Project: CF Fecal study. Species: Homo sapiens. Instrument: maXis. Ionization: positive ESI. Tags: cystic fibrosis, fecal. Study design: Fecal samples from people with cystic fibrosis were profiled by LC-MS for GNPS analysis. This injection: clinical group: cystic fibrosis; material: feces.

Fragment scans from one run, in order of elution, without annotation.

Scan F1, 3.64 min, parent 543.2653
strong (>30%): 279.1324
medium (5-30%): 543.2712 522.2678 510.1953 482.2041 452.7251 439.1525 336.2007 280.1358 220.1121 195.0853 110.0694
weak (<5%): 464.1823 393.2132 337.1983 324.1260 306.1253 302.0903 294.1463 286.1290 209.1363

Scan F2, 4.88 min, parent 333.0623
strong (>30%): 333.0612
medium (5-30%): 247.2456

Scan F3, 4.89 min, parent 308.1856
strong (>30%): 156.0755 156.0113 108.0441
medium (5-30%): 249.1097 245.1044 173.0610 165.0895 155.0679 154.0559 141.0582

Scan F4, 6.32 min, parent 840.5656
strong (>30%): 431.2772
medium (5-30%): 840.5665 432.2791 356.2650
weak (<5%): 819.5896 449.2869 433.2806 427.3222 374.2770 357.2685 355.2614

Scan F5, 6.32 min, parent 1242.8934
strong (>30%): 835.6102 834.6061 817.5857 426.3201 373.2734 355.2635
medium (5-30%): 839.5597 836.6108 818.5865 799.5767 431.2747 427.3241 391.2839 374.2747 356.2672
weak (<5%): 800.5734 781.5627

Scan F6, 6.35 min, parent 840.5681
strong (>30%): 432.2798 431.2767
medium (5-30%): 840.5669 449.2863 433.2815 427.3222 356.2657 355.2634
weak (<5%): 819.5867 429.2629 426.3155 374.2784

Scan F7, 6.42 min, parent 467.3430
strong (>30%): 432.3093 415.3036 414.3000
medium (5-30%): 451.3278 450.3228 433.3137 417.3365 416.3027 400.3285 399.3251 381.3117 355.2622 339.2665 321.2576 254.1972 215.1753 213.1621 211.1441 201.1611 177.1250 161.1300 149.1344

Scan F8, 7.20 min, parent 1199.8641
strong (>30%): 807.5756 416.2856 415.2816
medium (5-30%): 809.5816 808.5799 433.2929
weak (<5%): 1199.8610 611.9304 434.3008 417.2895

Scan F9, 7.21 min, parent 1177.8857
strong (>30%): 785.5939 357.2781
medium (5-30%): 787.5983 786.5938 375.2888 358.2826
weak (<5%): 767.5817 359.2843 339.2703 275.1958

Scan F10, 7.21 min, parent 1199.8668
strong (>30%): 807.5773 416.2835 415.2822
medium (5-30%): 809.5800 808.5805 434.3011 433.2935 417.2852
weak (<5%): 808.0685 612.4262
